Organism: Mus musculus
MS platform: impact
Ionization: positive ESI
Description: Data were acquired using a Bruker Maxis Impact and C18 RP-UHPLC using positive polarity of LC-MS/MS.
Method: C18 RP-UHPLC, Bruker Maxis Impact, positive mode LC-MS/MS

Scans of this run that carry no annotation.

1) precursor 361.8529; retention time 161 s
189.0838 : 20, 176.1167 : 18, 146.1151 : 31, 144.0632 : 23, 143.1149 : 23, 136.0736 : 46, 130.0473 : 18, 129.0997 : 100, 126.0523 : 29, 120.0784 : 46, 110.0692 : 70, 86.0948 : 56, 84.0788 : 49, 84.0426 : 28

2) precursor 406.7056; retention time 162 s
239.1474 : 16, 237.1315 : 10, 226.1515 : 24, 186.1231 : 9, 173.1250 : 17, 167.0790 : 23, 166.0583 : 8, 159.0892 : 16, 129.0997 : 100, 120.0782 : 24, 110.0693 : 22, 86.0946 : 33, 84.0792 : 22, 84.0429 : 10

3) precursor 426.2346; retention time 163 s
271.1188 : 22, 268.1736 : 12, 189.0719 : 12, 188.0682 : 100, 170.0575 : 13, 159.0895 : 48, 146.0578 : 45, 144.0779 : 12, 132.0789 : 23, 130.0632 : 28, 129.1000 : 32, 86.0952 : 15, 84.0795 : 13, 84.0431 : 19

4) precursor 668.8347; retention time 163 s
329.1790 : 15, 257.1210 : 18, 253.1156 : 39, 244.1263 : 23, 242.1832 : 19, 216.0955 : 100, 181.0581 : 16, 166.0845 : 78, 147.0744 : 15, 129.1001 : 85, 120.0787 : 66, 105.0639 : 24, 101.0694 : 20, 84.0430 : 17

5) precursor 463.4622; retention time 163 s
275.1464 : 12, 227.1063 : 12, 167.0890 : 9, 166.0840 : 33, 161.0899 : 14, 143.0797 : 9, 136.0736 : 10, 129.1001 : 23, 121.0823 : 12, 120.0787 : 100, 116.0686 : 21, 112.0848 : 11, 110.0694 : 33, 70.0640 : 12

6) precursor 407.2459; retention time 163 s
325.2208 : 5, 239.1472 : 8, 226.1522 : 22, 184.1055 : 5, 167.0790 : 18, 148.0587 : 6, 136.0728 : 9, 130.1021 : 7, 129.1003 : 100, 120.0790 : 28, 110.0690 : 9, 86.0953 : 29, 84.0794 : 31, 84.0425 : 10

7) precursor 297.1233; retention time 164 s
226.1163 : 9, 176.1162 : 15, 166.0840 : 11, 144.1005 : 14, 136.0742 : 9, 129.0999 : 38, 120.0786 : 100, 110.0693 : 67, 104.0514 : 29, 103.0519 : 13, 86.0952 : 16, 84.0795 : 25, 84.0436 : 11, 70.0643 : 10

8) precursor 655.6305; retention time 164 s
414.1592 : 24, 304.1181 : 13, 286.1011 : 19, 267.1063 : 8, 259.0904 : 9, 235.1054 : 11, 217.0832 : 21, 207.1106 : 29, 189.0855 : 16, 129.1006 : 8, 121.0825 : 10, 120.0791 : 100, 110.0698 : 21, 102.0543 : 8

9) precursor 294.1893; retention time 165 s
210.1570 : 11, 197.1266 : 8, 183.1476 : 15, 181.1335 : 10, 157.1313 : 11, 144.0987 : 17, 136.0728 : 13, 129.1008 : 100, 120.0786 : 36, 110.0700 : 15, 86.0948 : 33, 84.0797 : 72, 84.0433 : 24, 70.0644 : 23

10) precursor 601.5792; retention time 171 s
407.2328 : 16, 315.2053 : 6, 310.1790 : 10, 266.1634 : 6, 231.1256 : 8, 226.1565 : 35, 217.1355 : 7, 216.1357 : 18, 157.0982 : 8, 136.0762 : 9, 130.1052 : 7, 129.1024 : 100, 110.0713 : 7, 84.0811 : 9

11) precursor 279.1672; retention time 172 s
167.0904 : 3, 166.0846 : 13, 121.0827 : 4, 120.0787 : 62, 110.0700 : 4, 87.0983 : 4, 86.0950 : 100, 69.0690 : 7

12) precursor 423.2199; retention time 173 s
243.1310 : 10, 242.1468 : 15, 202.0840 : 5, 197.1254 : 7, 188.0679 : 4, 181.0947 : 20, 147.0417 : 7, 137.0766 : 9, 136.0735 : 100, 132.0998 : 5, 129.1002 : 12, 119.0475 : 6, 110.0691 : 6, 84.0792 : 4

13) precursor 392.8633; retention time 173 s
277.1141 : 14, 226.1519 : 13, 201.1203 : 19, 166.0834 : 37, 166.0580 : 12, 159.0747 : 12, 143.1159 : 15, 136.0733 : 77, 129.1001 : 70, 120.0785 : 48, 110.0692 : 100, 102.0537 : 12, 86.0951 : 16, 84.0796 : 21

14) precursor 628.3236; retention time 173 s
416.2167 : 6, 415.2142 : 28, 401.1983 : 8, 303.1338 : 14, 302.1310 : 100, 284.1206 : 14, 229.1339 : 7, 228.1315 : 53, 211.1058 : 7, 205.0787 : 7, 200.1371 : 7, 155.0791 : 18, 129.1001 : 7, 86.0952 : 7

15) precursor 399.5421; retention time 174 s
245.1218 : 16, 235.1124 : 15, 226.1130 : 15, 217.1274 : 40, 176.1128 : 20, 131.1137 : 23, 130.0457 : 56, 129.0982 : 100, 120.0768 : 38, 110.0676 : 63, 86.0937 : 37, 84.0783 : 20, 84.0420 : 32, 70.0630 : 15

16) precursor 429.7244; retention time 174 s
402.1705 : 20, 401.1674 : 100, 329.1841 : 47, 286.1429 : 24, 258.1476 : 17, 241.1230 : 33, 226.1126 : 21, 186.1184 : 15, 136.0710 : 22, 129.0982 : 34, 115.0827 : 15, 112.0833 : 19, 86.0934 : 26, 70.0630 : 17

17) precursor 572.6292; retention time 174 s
572.6306 : 28, 515.2487 : 17, 514.2488 : 56, 402.1702 : 19, 401.1671 : 100, 384.1411 : 9, 329.1841 : 11, 235.1114 : 10, 226.1123 : 13, 207.1171 : 9, 136.0717 : 10, 129.0981 : 24, 110.0676 : 9, 86.0935 : 10

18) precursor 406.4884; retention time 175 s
372.1893 : 10, 355.1629 : 12, 268.1334 : 12, 240.1282 : 8, 216.0921 : 13, 197.1591 : 10, 136.0716 : 26, 132.0981 : 13, 129.0981 : 100, 120.0769 : 81, 112.0826 : 8, 110.0672 : 9, 86.0935 : 33, 84.0782 : 69

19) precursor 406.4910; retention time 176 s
355.1641 : 8, 268.1347 : 9, 240.1297 : 9, 216.0928 : 12, 197.1587 : 8, 136.0721 : 22, 132.0982 : 13, 130.1015 : 8, 129.0987 : 100, 121.0808 : 8, 120.0774 : 87, 110.0683 : 17, 86.0942 : 32, 84.0786 : 66

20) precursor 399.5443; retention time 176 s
244.1221 : 9, 231.1171 : 9, 217.1288 : 13, 176.1144 : 9, 136.0724 : 16, 131.1138 : 8, 130.0460 : 21, 129.0990 : 100, 120.0772 : 45, 110.0685 : 57, 86.0939 : 27, 84.0782 : 27, 84.0421 : 20, 70.0634 : 13

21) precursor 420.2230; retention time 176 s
407.2426 : 100, 379.2492 : 67, 270.1866 : 38, 242.1920 : 44, 237.0857 : 27, 225.1655 : 42, 190.1280 : 36, 157.0986 : 39, 136.0717 : 53, 129.0993 : 54, 120.0774 : 47, 112.0839 : 38, 110.0679 : 87, 70.0634 : 25

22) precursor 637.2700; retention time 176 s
421.1990 : 15, 351.1671 : 22, 350.1637 : 100, 332.1537 : 5, 312.1129 : 6, 288.1130 : 15, 253.1129 : 26, 217.0772 : 41, 189.0827 : 11, 185.0880 : 33, 169.0933 : 7, 166.0825 : 6, 157.0934 : 18, 70.0635 : 6

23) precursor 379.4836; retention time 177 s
270.1870 : 26, 253.1603 : 89, 225.1662 : 20, 185.0991 : 13, 148.0564 : 18, 136.0723 : 44, 130.0466 : 36, 129.0988 : 100, 120.0775 : 13, 115.0833 : 19, 86.0941 : 29, 84.0788 : 43, 84.0422 : 34, 70.0636 : 17

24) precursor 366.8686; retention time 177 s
355.1908 : 20, 284.1335 : 42, 272.1696 : 14, 256.1390 : 51, 244.1605 : 29, 159.0874 : 46, 147.1087 : 15, 130.0612 : 17, 129.0986 : 100, 127.0833 : 21, 125.0677 : 26, 120.0777 : 30, 84.0784 : 33, 70.0635 : 15

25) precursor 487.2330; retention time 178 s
407.1834 : 13, 390.1575 : 13, 293.1078 : 7, 292.1234 : 13, 240.1291 : 7, 226.1138 : 13, 182.0775 : 7, 181.0931 : 14, 147.0404 : 10, 137.0757 : 11, 136.0723 : 100, 129.0990 : 19, 120.0775 : 9, 119.0464 : 9

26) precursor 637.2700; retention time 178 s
421.1991 : 14, 351.1667 : 24, 350.1641 : 100, 288.1130 : 17, 253.1129 : 31, 217.0772 : 52, 189.0824 : 14, 185.0880 : 40, 169.0936 : 11, 166.0817 : 8, 157.0937 : 19, 136.0721 : 9, 129.0987 : 16, 70.0635 : 10

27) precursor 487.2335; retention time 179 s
407.1845 : 11, 390.1582 : 11, 293.1088 : 6, 292.1238 : 12, 240.1289 : 7, 239.1450 : 7, 226.1141 : 10, 181.0935 : 14, 147.0405 : 11, 137.0755 : 10, 136.0723 : 100, 129.0987 : 19, 120.0779 : 9, 119.0462 : 10

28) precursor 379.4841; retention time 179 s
270.1870 : 21, 253.1606 : 65, 225.1656 : 16, 136.0724 : 42, 130.0461 : 29, 129.0990 : 100, 120.0773 : 50, 115.0840 : 19, 110.0688 : 24, 102.0524 : 14, 86.0941 : 38, 84.0784 : 47, 84.0421 : 34, 70.0637 : 14

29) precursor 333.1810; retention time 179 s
263.1330 : 22, 226.1139 : 18, 209.0873 : 10, 202.0819 : 16, 198.0831 : 13, 181.0576 : 15, 176.1145 : 34, 129.0983 : 78, 120.0778 : 44, 110.0684 : 100, 86.0946 : 29, 84.0789 : 27, 84.0426 : 15, 70.0638 : 21

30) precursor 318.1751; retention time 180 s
205.0927 : 9, 189.0698 : 10, 188.0665 : 100, 170.0557 : 4, 159.0882 : 11, 147.0599 : 3, 146.0565 : 36, 144.0776 : 9, 132.0772 : 5, 130.0627 : 3, 120.0777 : 4, 118.0622 : 4, 86.0945 : 28

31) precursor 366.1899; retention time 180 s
253.1131 : 21, 197.0961 : 6, 196.0927 : 71, 193.0930 : 34, 180.0704 : 4, 179.0664 : 47, 147.0406 : 7, 143.1151 : 4, 137.0562 : 23, 136.0723 : 100, 129.0987 : 9, 119.0462 : 6, 110.0681 : 8, 86.0943 : 21

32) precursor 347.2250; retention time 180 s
270.1879 : 24, 254.1636 : 11, 253.1617 : 79, 225.1668 : 21, 193.1300 : 11, 185.1001 : 15, 136.0726 : 42, 132.0989 : 10, 129.0994 : 100, 115.0839 : 10, 86.0947 : 27, 84.0789 : 47, 84.0425 : 11, 70.0637 : 17

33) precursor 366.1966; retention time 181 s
253.1141 : 19, 226.1499 : 12, 197.0961 : 7, 196.0932 : 67, 193.0936 : 34, 179.0667 : 44, 137.0736 : 9, 137.0564 : 22, 136.0727 : 100, 129.0992 : 48, 120.0779 : 14, 110.0692 : 12, 86.0946 : 34, 84.0789 : 10

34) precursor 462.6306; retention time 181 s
400.2968 : 19, 340.1815 : 20, 270.1877 : 23, 253.1614 : 64, 225.1675 : 12, 193.1302 : 10, 136.0727 : 31, 132.0987 : 10, 129.0995 : 100, 120.0783 : 13, 115.0838 : 13, 86.0947 : 18, 84.0788 : 30, 70.0638 : 13

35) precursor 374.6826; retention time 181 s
276.1291 : 9, 244.1614 : 16, 205.0938 : 30, 189.0702 : 10, 188.0670 : 100, 185.0887 : 8, 167.0781 : 18, 159.0886 : 15, 147.1100 : 6, 146.0570 : 19, 143.1146 : 12, 129.0998 : 10, 120.0775 : 9, 110.0688 : 6

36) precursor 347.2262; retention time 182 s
270.1886 : 23, 254.1651 : 11, 253.1626 : 78, 225.1677 : 23, 211.1419 : 10, 185.1006 : 14, 183.1461 : 11, 136.0734 : 42, 129.0998 : 100, 115.0841 : 12, 86.0949 : 26, 84.0792 : 50, 84.0426 : 15, 70.0641 : 15

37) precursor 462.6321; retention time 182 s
400.2980 : 19, 340.1815 : 17, 270.1874 : 19, 254.1642 : 12, 253.1624 : 60, 136.0733 : 35, 132.0997 : 11, 129.0995 : 100, 120.0778 : 23, 115.0841 : 14, 110.0696 : 11, 86.0948 : 21, 84.0794 : 32, 70.0639 : 13

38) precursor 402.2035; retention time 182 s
398.1982 : 15, 332.1691 : 10, 235.1153 : 44, 230.1109 : 16, 223.1516 : 17, 207.1202 : 22, 166.0580 : 17, 136.0732 : 36, 129.0999 : 12, 120.0785 : 18, 119.0790 : 16, 110.0691 : 100, 86.0948 : 15, 72.0796 : 12

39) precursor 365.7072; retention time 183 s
226.1516 : 16, 183.1454 : 8, 164.0715 : 11, 156.0740 : 14, 136.0736 : 26, 130.1036 : 9, 129.0995 : 100, 120.0780 : 38, 110.0700 : 30, 104.0514 : 8, 86.0944 : 27, 84.0788 : 35, 84.0422 : 8, 70.0642 : 11

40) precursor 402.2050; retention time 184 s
398.1991 : 12, 251.1487 : 10, 235.1161 : 39, 230.1113 : 17, 223.1526 : 18, 207.1217 : 21, 173.1266 : 12, 166.0586 : 17, 129.1001 : 17, 120.0784 : 23, 119.0795 : 15, 110.0695 : 100, 86.0951 : 20, 72.0797 : 14

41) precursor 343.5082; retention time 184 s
251.1480 : 6, 176.1169 : 6, 165.0535 : 4, 136.0738 : 34, 129.1001 : 17, 123.0425 : 4, 121.0820 : 9, 120.0788 : 100, 119.0475 : 8, 110.0695 : 26, 103.0523 : 10, 91.0528 : 8, 86.0950 : 5, 84.0795 : 7

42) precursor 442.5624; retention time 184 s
217.1313 : 21, 215.1363 : 14, 203.1145 : 12, 197.1257 : 16, 136.0733 : 32, 130.0478 : 25, 129.1003 : 72, 120.0785 : 100, 110.0697 : 41, 103.0527 : 11, 86.0950 : 27, 84.0790 : 22, 84.0426 : 14, 70.0642 : 12

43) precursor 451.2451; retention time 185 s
386.2012 : 16, 369.1749 : 13, 240.1330 : 25, 239.1481 : 24, 175.1070 : 21, 156.0749 : 17, 136.0732 : 41, 130.1028 : 13, 129.1002 : 100, 120.0787 : 26, 118.0845 : 22, 110.0691 : 39, 86.0949 : 36, 84.0793 : 21

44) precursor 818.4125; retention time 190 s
818.4124 : 100, 622.2866 : 14, 570.3055 : 8, 494.2440 : 24, 493.2411 : 88, 475.2299 : 14, 396.1864 : 9, 346.1844 : 13, 326.1789 : 32, 249.1156 : 19, 245.1340 : 20, 217.1383 : 15, 197.1328 : 19, 169.1371 : 17

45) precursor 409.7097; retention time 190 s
326.1788 : 34, 217.1383 : 15, 197.1332 : 52, 187.1488 : 20, 170.1400 : 11, 169.1370 : 100, 148.0630 : 32, 136.0784 : 20, 130.0526 : 24, 129.1040 : 14, 120.0830 : 78, 102.0565 : 14, 86.0980 : 18, 70.0667 : 17

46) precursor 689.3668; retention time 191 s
689.3666 : 73, 493.2403 : 18, 423.2338 : 9, 365.1978 : 23, 364.1953 : 100, 346.1835 : 16, 327.1820 : 13, 326.1787 : 67, 267.1403 : 40, 245.1335 : 39, 217.1383 : 37, 197.1325 : 53, 169.1370 : 56, 120.0827 : 26

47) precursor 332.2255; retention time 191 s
160.1199 : 7, 159.1160 : 100, 146.1206 : 22, 136.0778 : 6, 129.1044 : 7, 120.0833 : 5, 114.0935 : 19, 86.0980 : 15, 84.0826 : 4, 72.0821 : 12

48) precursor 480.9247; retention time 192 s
245.1362 : 28, 245.0846 : 55, 235.1252 : 20, 217.1402 : 55, 217.0889 : 100, 199.0778 : 21, 181.0663 : 34, 147.0804 : 31, 130.0533 : 69, 129.1053 : 51, 120.0838 : 41, 110.0742 : 65, 86.0986 : 38, 84.0468 : 37

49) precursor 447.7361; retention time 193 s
301.1381 : 9, 273.1445 : 12, 171.1177 : 9, 159.0938 : 18, 157.1383 : 8, 136.0791 : 100, 129.1058 : 84, 120.0836 : 38, 119.0504 : 10, 110.0741 : 69, 104.0546 : 8, 86.0988 : 42, 84.0827 : 24, 70.0677 : 11

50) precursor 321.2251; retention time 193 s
312.2182 : 11, 286.1638 : 10, 256.1874 : 29, 241.1398 : 9, 240.1616 : 16, 239.1601 : 100, 213.1443 : 27, 185.1111 : 23, 173.1349 : 13, 129.1072 : 56, 120.0854 : 73, 112.0914 : 13, 84.0840 : 47, 72.0833 : 24

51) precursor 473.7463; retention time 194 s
437.2333 : 26, 419.2218 : 33, 391.2254 : 27, 351.1929 : 16, 252.1193 : 49, 237.1444 : 20, 207.0958 : 14, 201.0952 : 16, 173.0996 : 17, 150.0641 : 28, 133.0367 : 21, 129.1077 : 15, 120.0851 : 84, 110.0753 : 100

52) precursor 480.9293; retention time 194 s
217.1422 : 9, 217.0912 : 11, 166.0927 : 11, 150.0647 : 8, 136.0810 : 13, 130.0540 : 9, 129.1068 : 67, 121.0886 : 9, 120.0852 : 100, 110.0752 : 34, 86.0997 : 17, 84.0836 : 16, 84.0473 : 8, 70.0676 : 9

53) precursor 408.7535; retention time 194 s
253.1777 : 20, 197.1366 : 25, 196.1517 : 15, 187.1511 : 19, 136.0804 : 38, 132.1074 : 13, 129.1070 : 100, 120.0852 : 28, 115.0915 : 11, 110.0749 : 27, 86.0998 : 39, 84.0835 : 31, 84.0479 : 13, 70.0681 : 22

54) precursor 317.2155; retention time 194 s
253.1760 : 8, 239.1602 : 8, 217.1644 : 7, 171.1195 : 9, 147.1277 : 16, 146.1226 : 93, 144.1266 : 11, 143.1232 : 100, 136.0811 : 9, 129.1076 : 20, 120.0860 : 12, 86.0998 : 54, 84.0848 : 11, 72.0837 : 34

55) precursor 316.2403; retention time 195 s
253.1797 : 4, 217.1658 : 14, 171.1214 : 6, 157.1419 : 8, 147.1287 : 7, 146.1246 : 100, 143.1247 : 43, 86.1003 : 30, 72.0846 : 19

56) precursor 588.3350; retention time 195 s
588.3345 : 25, 392.2035 : 11, 374.1912 : 11, 327.1911 : 11, 326.1888 : 61, 264.1564 : 18, 263.1533 : 100, 209.1030 : 23, 197.1390 : 68, 181.1066 : 17, 170.1455 : 10, 169.1424 : 85, 166.0949 : 31, 70.0688 : 9

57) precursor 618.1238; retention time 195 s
540.0351 : 52, 425.2729 : 27, 354.2331 : 24, 226.1299 : 47, 216.1111 : 29, 201.1340 : 31, 198.1345 : 24, 173.1373 : 100, 169.1425 : 28, 136.0819 : 27, 129.1088 : 91, 120.0866 : 27, 115.0925 : 22, 86.1006 : 47

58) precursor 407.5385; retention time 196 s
292.1464 : 17, 253.1790 : 25, 205.1075 : 17, 197.1387 : 28, 188.0807 : 62, 159.0989 : 17, 136.0820 : 42, 132.1082 : 17, 129.1078 : 100, 120.0869 : 56, 110.0762 : 18, 86.1004 : 73, 84.0849 : 42, 70.0686 : 18

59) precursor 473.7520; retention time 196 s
237.1456 : 12, 211.1556 : 13, 183.1591 : 42, 182.0900 : 12, 165.1111 : 23, 165.0631 : 13, 159.0990 : 12, 136.0829 : 61, 129.1087 : 62, 120.0867 : 100, 110.0760 : 49, 86.1005 : 37, 84.0853 : 15, 70.0686 : 20

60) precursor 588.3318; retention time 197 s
588.3317 : 19, 327.1898 : 10, 326.1868 : 52, 264.1550 : 17, 263.1514 : 100, 209.1020 : 25, 198.1405 : 10, 197.1379 : 69, 181.1058 : 20, 170.1443 : 10, 169.1414 : 97, 166.0938 : 29, 120.0859 : 12, 70.0685 : 13

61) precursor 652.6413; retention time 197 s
643.4080 : 38, 632.4034 : 23, 530.3184 : 33, 427.2757 : 53, 425.2712 : 23, 354.2312 : 31, 226.1295 : 53, 216.1441 : 31, 216.1081 : 38, 169.1406 : 22, 147.0828 : 100, 136.0826 : 27, 130.0556 : 98, 129.1077 : 61

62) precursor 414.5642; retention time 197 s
263.1516 : 70, 235.1286 : 17, 226.1296 : 22, 217.0925 : 30, 181.0688 : 26, 136.0818 : 28, 136.0459 : 21, 129.1077 : 81, 120.0863 : 42, 110.0757 : 100, 88.0432 : 16, 86.0999 : 37, 84.0841 : 21, 84.0479 : 27

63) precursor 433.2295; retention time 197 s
257.1616 : 9, 256.1784 : 17, 202.0959 : 5, 201.1329 : 7, 197.1378 : 12, 188.0791 : 17, 181.1058 : 32, 159.0983 : 6, 147.0502 : 10, 146.1235 : 8, 136.0818 : 100, 129.1080 : 9, 120.0864 : 10, 86.1001 : 10

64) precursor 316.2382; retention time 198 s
170.0664 : 13, 160.1026 : 5, 160.0834 : 4, 159.0985 : 100, 146.1219 : 13, 144.0865 : 30, 142.0709 : 6, 141.1082 : 4, 132.0863 : 39, 130.0702 : 14, 129.1060 : 10, 120.0847 : 12, 115.0592 : 5, 84.0844 : 8

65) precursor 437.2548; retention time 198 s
292.1391 : 4, 258.0845 : 4, 257.1591 : 7, 256.1740 : 16, 202.0927 : 5, 197.1348 : 10, 181.1030 : 25, 147.0482 : 7, 146.1218 : 8, 137.0829 : 10, 136.0797 : 100, 119.0526 : 5

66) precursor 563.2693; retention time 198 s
330.1644 : 8, 329.1609 : 31, 283.1531 : 11, 236.1185 : 4, 235.1154 : 27, 208.1226 : 9, 207.1196 : 68, 182.0871 : 15, 165.0594 : 4, 137.0826 : 7, 136.0796 : 84, 129.1054 : 3, 121.0875 : 9, 120.0842 : 100

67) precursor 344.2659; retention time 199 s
247.1737 : 14, 243.1777 : 22, 231.1775 : 13, 213.1661 : 9, 187.1498 : 12, 185.1701 : 72, 173.1339 : 13, 146.1216 : 63, 136.0790 : 9, 132.1062 : 13, 128.1104 : 10, 120.0842 : 21, 86.0990 : 100, 72.0829 : 32

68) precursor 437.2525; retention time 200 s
257.1577 : 6, 256.1720 : 15, 211.1492 : 11, 202.0904 : 5, 197.1336 : 10, 183.1537 : 24, 181.1016 : 24, 147.0467 : 6, 146.1200 : 7, 137.0820 : 8, 136.0785 : 100, 120.0830 : 6, 119.0513 : 7, 86.0984 : 8

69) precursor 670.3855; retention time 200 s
643.3954 : 17, 530.3067 : 17, 440.2625 : 49, 354.2234 : 17, 229.1602 : 100, 226.1250 : 22, 216.1401 : 22, 216.1028 : 24, 212.1084 : 58, 201.1273 : 17, 201.0920 : 24, 200.1086 : 24, 197.1329 : 21, 129.1049 : 43

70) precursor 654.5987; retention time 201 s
652.3506 : 25, 539.2628 : 6, 442.2085 : 13, 374.2171 : 14, 280.1441 : 15, 279.1410 : 100, 261.1296 : 9, 233.1337 : 13, 212.1515 : 4, 211.1492 : 32, 183.1532 : 20, 136.0783 : 18, 120.0834 : 4, 70.0668 : 5

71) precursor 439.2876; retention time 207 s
326.2055 : 11, 324.2255 : 10, 229.1525 : 15, 212.1441 : 10, 211.1421 : 83, 184.1511 : 13, 183.1474 : 100, 136.0739 : 59, 129.1001 : 17, 120.0792 : 21, 116.0693 : 21, 86.0951 : 25, 84.0798 : 8, 70.0643 : 15

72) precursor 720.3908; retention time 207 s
350.1684 : 35, 345.1018 : 36, 226.1172 : 45, 217.1310 : 47, 201.1193 : 36, 201.0844 : 53, 200.1029 : 35, 173.1268 : 69, 136.0745 : 51, 129.1009 : 100, 120.0789 : 58, 110.0690 : 29, 86.0948 : 29, 70.0640 : 35

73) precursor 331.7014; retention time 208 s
322.1862 : 72, 305.1592 : 64, 288.2017 : 100, 253.1645 : 58, 183.1360 : 22, 175.1174 : 59, 166.0850 : 32, 155.1162 : 30, 141.1010 : 68, 120.0796 : 51, 113.1061 : 28, 112.0854 : 31, 110.0225 : 23, 86.0954 : 61

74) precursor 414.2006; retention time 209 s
207.1114 : 16, 180.1002 : 21, 170.0583 : 3, 159.0905 : 4, 137.0782 : 11, 136.0744 : 100, 129.1010 : 9, 121.0840 : 3, 120.0797 : 35, 86.0955 : 5, 84.0792 : 4

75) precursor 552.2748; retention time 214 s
351.2034 : 14, 327.1341 : 28, 300.1427 : 11, 299.1393 : 55, 293.1135 : 15, 292.1291 : 12, 268.1655 : 15, 247.1081 : 10, 211.1439 : 13, 183.1489 : 24, 182.0807 : 18, 165.0546 : 12, 137.0781 : 9, 136.0751 : 100

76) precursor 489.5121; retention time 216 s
342.1553 : 9, 207.1121 : 17, 195.0863 : 9, 166.0853 : 19, 137.0779 : 11, 136.0747 : 100, 129.1010 : 25, 121.0828 : 6, 120.0797 : 58, 119.0480 : 9, 110.0698 : 6, 104.0519 : 9, 86.0955 : 6, 84.0799 : 8

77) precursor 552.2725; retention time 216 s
351.2012 : 11, 327.1330 : 22, 300.1414 : 11, 299.1381 : 48, 293.1131 : 13, 292.1267 : 9, 268.1639 : 15, 211.1431 : 12, 183.1479 : 23, 182.0807 : 16, 165.0537 : 11, 137.0780 : 11, 136.0745 : 100, 129.1013 : 11

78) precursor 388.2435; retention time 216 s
258.1506 : 8, 257.1489 : 66, 243.1323 : 17, 225.1227 : 13, 216.1412 : 6, 215.1381 : 65, 198.1308 : 12, 197.1277 : 93, 147.1191 : 8, 146.1162 : 100, 102.0540 : 19, 87.0992 : 7, 86.0956 : 99, 84.0437 : 10

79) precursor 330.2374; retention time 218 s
217.1534 : 15, 185.1271 : 6, 157.1321 : 33, 147.1191 : 5, 146.1160 : 100, 136.0741 : 4, 87.0987 : 4, 86.0955 : 67

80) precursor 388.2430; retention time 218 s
257.1476 : 53, 243.1321 : 9, 225.1231 : 12, 216.1402 : 7, 215.1375 : 59, 198.1310 : 8, 197.1275 : 86, 170.1160 : 6, 146.1163 : 93, 136.0747 : 11, 120.0799 : 8, 102.0540 : 22, 86.0957 : 100, 84.0436 : 10

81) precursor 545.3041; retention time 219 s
316.1452 : 8, 315.1426 : 40, 298.1164 : 28, 287.1478 : 9, 225.1004 : 7, 215.1161 : 10, 204.1114 : 34, 200.1375 : 9, 187.0849 : 20, 170.0584 : 39, 160.0929 : 12, 159.0901 : 100, 132.0792 : 8, 130.0635 : 9

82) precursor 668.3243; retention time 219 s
521.2573 : 4, 359.1982 : 21, 358.1949 : 100, 340.1842 : 5, 311.1363 : 5, 283.1420 : 17, 261.1423 : 10, 243.1320 : 18, 228.1037 : 6, 227.1008 : 48, 199.1060 : 29, 136.0741 : 16, 120.0790 : 11, 70.0645 : 4

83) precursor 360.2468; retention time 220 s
251.1386 : 10, 247.1630 : 29, 197.1278 : 15, 187.1423 : 47, 180.0997 : 91, 169.1325 : 14, 157.1319 : 11, 152.1058 : 14, 146.1158 : 91, 142.1211 : 26, 141.1366 : 7, 125.1062 : 8, 120.0789 : 100, 86.0953 : 80

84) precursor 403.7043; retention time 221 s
318.1780 : 8, 300.1677 : 7, 247.1413 : 27, 245.1121 : 39, 235.1415 : 8, 220.1495 : 7, 219.1468 : 47, 217.1313 : 24, 169.0953 : 14, 141.1000 : 15, 136.0739 : 45, 121.0824 : 8, 120.0790 : 100, 70.0642 : 14

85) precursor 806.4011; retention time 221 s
806.4014 : 18, 562.2960 : 10, 560.2661 : 16, 490.2332 : 13, 489.2301 : 44, 392.1795 : 10, 318.1781 : 9, 316.1627 : 9, 247.1413 : 11, 246.1146 : 12, 245.1113 : 100, 219.1466 : 8, 217.1313 : 14, 120.0792 : 7

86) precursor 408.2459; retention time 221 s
235.1415 : 19, 146.1157 : 11, 137.0770 : 9, 136.0737 : 100, 120.0788 : 4, 119.0471 : 3, 86.0951 : 3

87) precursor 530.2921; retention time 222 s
302.1475 : 5, 284.1366 : 8, 230.1551 : 13, 229.1526 : 100, 183.1464 : 5, 159.0895 : 6, 156.0827 : 5, 155.0797 : 50, 136.0741 : 10, 129.0996 : 10, 127.0848 : 37, 120.0787 : 23, 110.0698 : 5, 70.0647 : 8

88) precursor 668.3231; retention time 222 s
539.7831 : 36, 470.2307 : 24, 417.7233 : 32, 359.1978 : 26, 358.1943 : 100, 263.1362 : 21, 245.1249 : 33, 243.1316 : 28, 235.1416 : 43, 227.1006 : 53, 217.1310 : 73, 199.1058 : 33, 136.0738 : 87, 120.0788 : 44

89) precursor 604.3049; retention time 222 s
336.1992 : 17, 269.1101 : 42, 252.1062 : 41, 237.1323 : 38, 207.0856 : 29, 199.1417 : 40, 183.1468 : 21, 182.0787 : 68, 171.1468 : 72, 166.0583 : 28, 165.0521 : 39, 136.0732 : 81, 110.0694 : 100, 72.0796 : 22

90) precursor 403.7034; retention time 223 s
365.1895 : 29, 347.1800 : 12, 247.1409 : 24, 245.1106 : 27, 219.1464 : 31, 217.1309 : 19, 169.0944 : 10, 141.0992 : 11, 136.0733 : 20, 120.0785 : 100, 116.0680 : 23, 110.0696 : 31, 86.0948 : 11, 70.0647 : 17

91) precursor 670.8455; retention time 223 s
540.2832 : 26, 539.7816 : 43, 502.2708 : 23, 470.2292 : 37, 418.2247 : 21, 417.7217 : 40, 263.1356 : 32, 245.1257 : 41, 235.1412 : 60, 217.1310 : 100, 185.1258 : 23, 136.0734 : 90, 120.0786 : 25, 110.0694 : 22
